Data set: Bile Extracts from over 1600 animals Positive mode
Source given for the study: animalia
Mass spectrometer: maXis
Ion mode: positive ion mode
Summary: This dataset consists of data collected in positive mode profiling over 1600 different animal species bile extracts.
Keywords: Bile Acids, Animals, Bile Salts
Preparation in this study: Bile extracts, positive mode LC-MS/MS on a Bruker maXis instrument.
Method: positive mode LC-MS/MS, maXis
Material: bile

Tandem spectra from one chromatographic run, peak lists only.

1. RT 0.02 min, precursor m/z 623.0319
'289.9419': 68 | '331.9541': 111 | '351.9612': 93 | '393.9705': 231 | '413.9768': 142 | '415.9724': 144 | '455.9893': 187 | '457.9863': 62 | '475.9934': 245 | '477.9903': 409 | '540.0059': 999 | '541.0073': 134 | '558.0152': 306 | '623.0318': 958

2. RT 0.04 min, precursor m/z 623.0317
'289.9423': 69 | '331.9556': 139 | '351.9614': 99 | '393.9702': 259 | '413.9776': 184 | '415.9718': 153 | '455.9867': 208 | '457.9854': 73 | '475.9934': 238 | '477.9877': 396 | '540.0059': 999 | '541.0035': 119 | '558.0176': 349 | '623.0314': 945

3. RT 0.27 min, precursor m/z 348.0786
'104.1103': 150 | '198.9771': 61 | '221.0200': 999 | '222.0314': 45 | '280.0916': 239

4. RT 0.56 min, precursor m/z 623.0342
'289.9433': 87 | '331.9556': 136 | '351.9620': 106 | '393.9715': 289 | '413.9787': 174 | '415.9714': 147 | '455.9866': 246 | '457.9816': 81 | '475.9942': 266 | '477.9872': 426 | '540.0061': 999 | '541.0116': 121 | '558.0197': 335 | '623.0306': 838

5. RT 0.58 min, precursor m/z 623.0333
'289.9419': 89 | '331.9553': 126 | '351.9618': 114 | '393.9704': 274 | '413.9739': 165 | '415.9681': 138 | '455.9883': 250 | '457.9831': 80 | '475.9943': 221 | '477.9899': 414 | '540.0068': 999 | '541.0050': 122 | '558.0195': 333 | '623.0341': 938

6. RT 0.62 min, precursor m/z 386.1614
'101.0584': 59 | '104.1086': 140 | '111.0462': 63 | '125.0020': 120 | '184.0726': 999 | '185.0833': 55 | '201.1080': 50 | '202.0871': 43 | '203.0905': 79 | '204.0773': 50 | '244.9960': 43 | '258.1240': 49 | '305.9049': 62 | '335.1830': 55

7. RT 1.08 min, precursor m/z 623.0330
'289.9415': 77 | '331.9534': 156 | '351.9595': 108 | '393.9705': 285 | '413.9771': 178 | '415.9747': 146 | '455.9884': 207 | '457.9862': 78 | '475.9935': 254 | '477.9890': 410 | '540.0069': 999 | '541.0071': 158 | '558.0152': 381 | '623.0327': 950

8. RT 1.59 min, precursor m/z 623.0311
'289.9440': 71 | '331.9544': 152 | '351.9574': 96 | '393.9713': 208 | '413.9772': 152 | '415.9738': 149 | '455.9876': 179 | '457.9850': 76 | '475.9912': 241 | '477.9904': 434 | '540.0070': 999 | '541.0104': 111 | '558.0178': 331 | '623.0317': 938

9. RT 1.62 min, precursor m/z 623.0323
'287.9510': 63 | '289.9460': 68 | '331.9529': 169 | '351.9600': 108 | '393.9717': 244 | '413.9752': 192 | '415.9741': 145 | '455.9875': 232 | '475.9933': 272 | '477.9890': 427 | '540.0068': 994 | '541.0148': 115 | '558.0167': 361 | '623.0325': 999

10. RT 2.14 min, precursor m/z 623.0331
'289.9458': 91 | '331.9543': 123 | '351.9573': 93 | '393.9703': 242 | '413.9773': 168 | '415.9746': 181 | '455.9869': 217 | '457.9824': 75 | '475.9966': 250 | '477.9890': 434 | '540.0058': 999 | '541.0121': 126 | '558.0176': 372 | '623.0306': 910

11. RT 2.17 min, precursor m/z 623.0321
'289.9471': 92 | '331.9508': 137 | '351.9631': 102 | '393.9699': 251 | '413.9745': 190 | '415.9729': 149 | '455.9896': 222 | '457.9843': 76 | '475.9951': 240 | '477.9892': 429 | '540.0049': 999 | '541.0042': 120 | '558.0180': 363 | '623.0323': 927

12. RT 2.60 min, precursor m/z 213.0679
'112.0739': 48 | '116.1112': 45 | '122.1010': 52 | '136.0304': 84 | '140.0436': 102 | '154.0339': 48 | '167.0592': 262 | '185.0400': 60 | '185.0739': 999 | '185.1131': 60 | '185.9813': 45 | '186.0762': 191 | '198.0377': 58 | '199.0203': 46

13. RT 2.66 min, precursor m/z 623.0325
'289.9449': 89 | '331.9526': 155 | '351.9603': 113 | '393.9692': 211 | '413.9758': 175 | '415.9701': 160 | '455.9891': 262 | '457.9829': 70 | '475.9943': 248 | '477.9888': 385 | '540.0052': 999 | '541.0071': 130 | '558.0195': 361 | '623.0311': 897

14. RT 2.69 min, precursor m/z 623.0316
'289.9452': 106 | '331.9536': 144 | '351.9606': 122 | '373.9623': 67 | '393.9703': 266 | '413.9775': 157 | '415.9733': 145 | '455.9874': 263 | '475.9907': 258 | '477.9876': 412 | '540.0064': 999 | '541.0081': 165 | '558.0156': 394 | '623.0317': 937

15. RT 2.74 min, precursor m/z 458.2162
'104.1107': 236 | '120.0506': 45 | '125.0021': 109 | '173.1218': 80 | '184.0739': 999 | '185.0811': 70 | '229.0656': 40 | '236.0921': 42 | '275.1547': 53 | '337.2253': 44 | '440.1899': 46

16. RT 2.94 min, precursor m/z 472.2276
'104.1099': 405 | '108.0464': 48 | '109.1063': 47 | '124.9951': 64 | '184.0762': 999 | '185.0703': 92 | '251.1045': 52 | '273.0763': 62 | '285.1141': 68 | '296.1678': 47 | '403.1742': 53 | '412.1416': 64 | '454.2174': 55 | '472.2296': 133

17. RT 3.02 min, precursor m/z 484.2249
'104.1078': 240 | '125.0068': 41 | '149.1017': 43 | '184.0743': 999 | '267.9805': 47 | '270.0770': 64 | '284.1227': 52 | '433.1112': 51 | '448.1803': 48 | '466.1825': 42 | '466.2146': 52 | '481.2539': 111 | '482.1124': 42 | '482.2427': 42

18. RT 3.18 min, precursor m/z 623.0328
'289.9423': 64 | '331.9548': 117 | '351.9614': 85 | '393.9709': 231 | '413.9778': 160 | '415.9755': 156 | '455.9873': 203 | '457.9865': 66 | '475.9947': 246 | '477.9893': 375 | '540.0067': 999 | '541.0034': 97 | '558.0182': 336 | '623.0331': 863

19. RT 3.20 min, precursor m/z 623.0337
'289.9474': 109 | '331.9555': 151 | '351.9624': 106 | '393.9708': 248 | '413.9772': 171 | '415.9714': 150 | '455.9853': 208 | '457.9829': 80 | '475.9930': 282 | '477.9877': 394 | '540.0065': 999 | '541.0092': 110 | '558.0167': 326 | '623.0333': 890

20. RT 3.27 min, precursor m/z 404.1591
'104.1100': 154 | '125.0004': 92 | '147.0595': 50 | '184.0759': 999 | '185.0761': 61 | '221.0983': 134 | '236.1562': 40

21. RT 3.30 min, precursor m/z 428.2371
'104.1090': 204 | '108.0851': 59 | '125.0007': 167 | '136.0788': 62 | '144.0636': 53 | '150.0951': 54 | '163.0169': 64 | '178.0819': 81 | '184.0774': 999 | '185.0710': 80 | '250.0974': 53 | '261.1537': 68 | '275.1069': 54 | '428.2341': 61

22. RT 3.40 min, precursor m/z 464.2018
'104.1109': 199 | '146.9840': 132 | '176.9977': 57 | '184.0697': 60 | '203.1349': 40 | '259.1562': 122 | '281.1357': 341 | '361.1018': 84 | '405.0426': 69 | '405.1244': 999 | '406.1297': 143

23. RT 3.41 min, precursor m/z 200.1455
'143.0759': 73 | '157.0910': 89 | '158.0927': 46 | '170.0992': 798 | '171.1052': 396 | '172.1098': 85 | '200.1451': 999

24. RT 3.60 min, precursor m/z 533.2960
'126.0244': 808 | '157.1063': 294 | '184.0745': 626 | '199.1495': 305 | '208.0656': 431 | '225.1636': 286 | '227.1486': 450 | '235.1510': 286 | '317.2285': 328 | '335.2345': 999 | '336.2361': 324 | '351.2299': 361 | '353.2453': 315 | '460.2491': 564

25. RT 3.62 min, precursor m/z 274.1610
'104.1110': 239 | '125.0020': 240 | '126.0183': 61 | '155.1005': 61 | '179.1290': 105 | '184.0747': 999 | '185.0705': 68 | '191.1081': 55 | '213.1552': 52 | '240.0990': 54 | '240.1700': 140 | '242.1775': 74 | '262.2229': 105 | '272.1862': 78

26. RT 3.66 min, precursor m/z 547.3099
'104.1107': 147 | '105.1136': 55 | '184.0754': 999 | '185.0799': 76 | '208.0630': 58 | '290.2133': 161 | '291.2119': 68 | '308.2251': 132 | '349.2169': 61 | '351.2326': 56 | '364.2497': 460 | '365.2511': 107 | '488.2381': 521 | '489.2426': 172

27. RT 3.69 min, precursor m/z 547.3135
'126.0270': 235 | '148.0058': 110 | '184.0756': 999 | '208.0675': 126 | '209.1271': 100 | '290.2091': 119 | '308.2260': 112 | '333.2142': 132 | '339.2343': 121 | '351.2355': 166 | '364.2513': 261 | '369.2385': 110 | '488.2349': 330 | '494.2444': 130

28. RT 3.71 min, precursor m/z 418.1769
'104.1055': 165 | '125.0060': 67 | '149.1010': 75 | '161.0790': 80 | '182.1559': 64 | '184.0743': 999 | '211.1483': 66 | '237.0989': 75 | '240.0896': 69 | '290.2122': 70 | '316.0990': 66 | '386.1373': 97 | '416.1899': 76 | '416.2701': 83

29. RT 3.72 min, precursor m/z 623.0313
'289.9449': 85 | '331.9528': 151 | '351.9631': 82 | '393.9696': 239 | '413.9776': 138 | '415.9738': 154 | '455.9863': 225 | '457.9793': 68 | '475.9925': 255 | '477.9892': 360 | '540.0066': 999 | '541.0081': 113 | '558.0165': 355 | '623.0339': 885

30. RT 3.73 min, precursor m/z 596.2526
'126.0248': 706 | '184.0732': 696 | '199.1526': 330 | '208.0630': 537 | '209.1390': 257 | '213.1663': 429 | '227.1445': 813 | '241.1651': 219 | '319.2441': 529 | '335.2374': 278 | '337.2528': 999 | '338.2563': 381 | '462.2678': 867 | '463.2690': 298

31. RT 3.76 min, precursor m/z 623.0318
'289.9425': 82 | '331.9555': 122 | '351.9584': 102 | '393.9680': 260 | '413.9771': 159 | '415.9727': 164 | '455.9871': 218 | '457.9823': 60 | '475.9944': 246 | '477.9887': 424 | '540.0058': 999 | '541.0082': 147 | '558.0164': 357 | '623.0321': 951

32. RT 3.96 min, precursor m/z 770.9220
'335.2359': 214 | '336.2400': 46 | '353.2486': 80 | '460.2513': 279 | '461.2549': 86 | '478.2610': 552 | '479.2645': 186 | '480.2652': 69 | '496.2721': 999 | '497.2753': 316 | '498.2743': 97 | '514.2831': 537 | '515.2841': 156 | '516.2850': 54

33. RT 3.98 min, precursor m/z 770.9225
'335.2372': 195 | '336.2422': 58 | '353.2470': 119 | '460.2497': 264 | '461.2545': 76 | '478.2618': 573 | '479.2632': 151 | '480.2679': 51 | '496.2722': 999 | '497.2751': 263 | '498.2735': 97 | '514.2820': 583 | '515.2870': 167 | '516.2871': 58

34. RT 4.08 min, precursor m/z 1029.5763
'337.2517': 113 | '460.2510': 89 | '462.2661': 999 | '463.2694': 271 | '464.2684': 69 | '478.2612': 192 | '479.2648': 58 | '480.2759': 509 | '481.2798': 130 | '496.2712': 74 | '498.2866': 338 | '499.2899': 88 | '514.2822': 111 | '516.2975': 125

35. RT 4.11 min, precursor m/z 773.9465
'337.2512': 162 | '338.2563': 43 | '462.2657': 999 | '463.2693': 315 | '464.2681': 90 | '480.2766': 420 | '481.2795': 131 | '498.2871': 275 | '499.2896': 85 | '516.2968': 97

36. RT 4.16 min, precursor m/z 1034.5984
'337.2517': 127 | '462.2659': 999 | '463.2694': 328 | '464.2671': 95 | '480.2762': 539 | '481.2798': 174 | '482.2777': 52 | '498.2868': 346 | '499.2900': 111 | '516.2981': 127 | '517.3010': 45 | '1031.5935': 72 | '1032.5986': 47

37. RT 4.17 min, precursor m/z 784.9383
'337.2519': 175 | '338.2551': 59 | '462.2655': 999 | '463.2633': 220 | '464.2676': 91 | '480.2769': 457 | '481.2784': 132 | '498.2872': 191 | '502.2552': 91 | '516.2999': 99 | '520.2697': 240 | '538.2820': 864 | '539.2815': 317 | '540.2811': 97

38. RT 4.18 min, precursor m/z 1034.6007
'337.2523': 135 | '462.2660': 999 | '463.2689': 329 | '464.2674': 100 | '480.2762': 562 | '481.2795': 178 | '482.2779': 58 | '498.2866': 340 | '499.2907': 111 | '516.2974': 132 | '517.3013': 43 | '1031.5927': 74 | '1032.5990': 46

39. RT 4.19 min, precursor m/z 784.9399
'337.2536': 167 | '413.2668': 99 | '462.2659': 973 | '463.2666': 316 | '464.2707': 80 | '480.2771': 472 | '481.2809': 141 | '498.2853': 180 | '499.2909': 84 | '502.2581': 84 | '516.2914': 78 | '520.2681': 175 | '538.2809': 999 | '539.2866': 297

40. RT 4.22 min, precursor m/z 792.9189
'337.2498': 174 | '338.2559': 56 | '462.2649': 999 | '463.2680': 305 | '464.2658': 93 | '480.2759': 428 | '481.2823': 113 | '482.2743': 45 | '498.2886': 167 | '499.2879': 52 | '500.2164': 131 | '516.2986': 53 | '538.2795': 158 | '554.2507': 54

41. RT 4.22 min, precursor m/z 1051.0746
'462.2679': 999 | '463.2684': 260 | '480.2773': 989 | '481.2812': 347 | '482.2759': 109 | '498.2863': 881 | '499.2954': 290 | '516.3000': 676 | '517.3024': 140 | '538.2819': 720 | '539.2618': 128 | '539.2841': 126 | '1031.5936': 277 | '1032.5945': 198

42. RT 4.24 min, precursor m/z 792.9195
'319.2390': 43 | '337.2512': 244 | '338.2534': 48 | '462.2668': 999 | '463.2686': 303 | '464.2686': 84 | '480.2750': 426 | '481.2808': 148 | '498.2919': 155 | '500.2171': 90 | '516.2914': 70 | '518.2270': 56 | '538.2788': 145 | '554.2462': 44

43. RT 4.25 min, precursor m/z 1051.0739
'337.2528': 102 | '462.2679': 999 | '463.2724': 311 | '480.2784': 924 | '481.2802': 307 | '498.2883': 735 | '499.2907': 238 | '516.2997': 604 | '517.3037': 174 | '538.2817': 829 | '539.2787': 243 | '1031.5903': 241 | '1032.5947': 170 | '1033.5963': 106

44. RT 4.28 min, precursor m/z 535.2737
'148.0064': 288 | '184.0731': 112 | '227.1444': 128 | '337.2511': 427 | '338.2554': 105 | '395.2526': 146 | '413.2663': 191 | '462.2691': 999 | '463.2726': 316 | '480.2737': 135 | '484.2490': 314 | '500.2134': 117 | '502.2615': 206 | '520.2693': 210

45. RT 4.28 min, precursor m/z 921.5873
'337.2515': 202 | '353.2449': 57 | '370.2761': 62 | '388.2842': 98 | '406.2936': 222 | '407.2908': 62 | '462.2650': 999 | '463.2705': 251 | '464.2656': 102 | '480.2804': 419 | '481.2745': 98 | '498.2870': 174 | '499.2945': 58 | '516.3000': 51

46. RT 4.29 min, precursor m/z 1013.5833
'337.2515': 162 | '462.2657': 999 | '463.2698': 313 | '464.2669': 84 | '480.2758': 627 | '481.2786': 176 | '482.2800': 54 | '496.2726': 41 | '498.2866': 293 | '499.2906': 82 | '516.2964': 104 | '520.2719': 73

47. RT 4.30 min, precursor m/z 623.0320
'289.9437': 74 | '331.9529': 129 | '351.9599': 86 | '393.9713': 219 | '413.9750': 139 | '415.9712': 161 | '455.9875': 201 | '457.9847': 63 | '475.9943': 227 | '477.9882': 398 | '540.0055': 999 | '541.0089': 135 | '558.0159': 340 | '623.0314': 966

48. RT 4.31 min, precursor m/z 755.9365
'126.0245': 82 | '337.2521': 151 | '355.2630': 55 | '462.2656': 649 | '463.2679': 181 | '464.2703': 46 | '480.2757': 999 | '481.2784': 286 | '482.2805': 99 | '496.2743': 77 | '498.2863': 393 | '499.2910': 114 | '520.2684': 184 | '521.2724': 55

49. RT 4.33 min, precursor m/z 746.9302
'126.0250': 128 | '337.2527': 72 | '355.2635': 86 | '462.2656': 115 | '480.2766': 999 | '481.2802': 289 | '482.2760': 102 | '496.2683': 40 | '498.2867': 269 | '499.2911': 85

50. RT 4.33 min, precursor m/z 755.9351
'126.0252': 94 | '337.2515': 140 | '355.2615': 63 | '462.2661': 611 | '463.2687': 179 | '464.2678': 65 | '480.2762': 999 | '481.2793': 290 | '482.2749': 82 | '496.2704': 48 | '498.2875': 391 | '499.2913': 120 | '520.2685': 267 | '521.2726': 68

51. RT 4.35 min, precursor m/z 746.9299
'126.0248': 165 | '337.2516': 86 | '355.2624': 102 | '462.2658': 141 | '480.2764': 999 | '481.2800': 301 | '482.2752': 86 | '498.2868': 250 | '499.2917': 93

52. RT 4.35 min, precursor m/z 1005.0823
'462.2634': 372 | '463.2755': 107 | '480.2766': 999 | '481.2802': 256 | '482.2838': 98 | '496.2722': 92 | '498.2886': 872 | '499.2946': 253 | '500.2844': 88 | '516.2982': 180 | '520.2731': 300 | '521.2728': 105 | '995.5749': 262 | '996.5853': 142

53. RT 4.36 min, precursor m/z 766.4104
'126.0263': 107 | '184.0803': 101 | '337.2513': 218 | '338.2535': 78 | '355.2532': 70 | '462.2658': 999 | '463.2635': 265 | '464.2625': 82 | '480.2758': 937 | '481.2862': 293 | '498.2834': 309 | '499.2982': 129 | '520.2701': 530 | '521.2715': 235

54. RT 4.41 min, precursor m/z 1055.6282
'462.2710': 298 | '464.2800': 578 | '465.2875': 185 | '482.2903': 139 | '502.2962': 302 | '503.3003': 164 | '504.3104': 169 | '520.3079': 779 | '521.3121': 254 | '522.2992': 153 | '538.3208': 999 | '539.3206': 327 | '556.3320': 440 | '557.3391': 125

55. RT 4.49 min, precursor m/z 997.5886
'464.2817': 999 | '465.2849': 254 | '466.2829': 56 | '482.2917': 151

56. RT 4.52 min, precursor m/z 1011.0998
'462.2683': 83 | '464.2817': 999 | '465.2857': 320 | '466.2815': 98 | '480.2718': 65 | '482.2923': 408 | '483.2966': 110 | '498.2810': 64 | '500.3022': 169 | '504.2730': 84 | '512.2716': 66 | '522.2843': 687 | '523.2895': 214 | '999.6084': 78

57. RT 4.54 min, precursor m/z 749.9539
'339.2665': 40 | '464.2806': 999 | '465.2851': 306 | '466.2808': 89 | '482.2928': 123

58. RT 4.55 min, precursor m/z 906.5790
'337.2512': 233 | '338.2547': 63 | '354.2780': 999 | '355.2804': 252 | '372.2883': 704 | '373.2917': 192 | '390.2984': 211 | '391.3012': 52 | '408.3088': 438 | '409.3129': 117 | '464.2809': 522 | '465.2851': 149 | '482.2920': 85

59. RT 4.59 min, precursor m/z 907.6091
'319.2430': 48 | '337.2512': 256 | '338.2590': 56 | '354.2777': 999 | '355.2818': 309 | '372.2885': 737 | '373.2928': 159 | '390.3001': 209 | '391.3012': 42 | '408.3101': 312 | '409.3103': 69 | '464.2816': 546 | '465.2888': 176 | '482.2907': 70

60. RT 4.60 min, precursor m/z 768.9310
'201.1664': 41 | '339.2649': 67 | '464.2807': 999 | '465.2842': 328 | '466.2873': 94 | '482.2883': 85 | '502.2310': 56 | '522.2872': 69
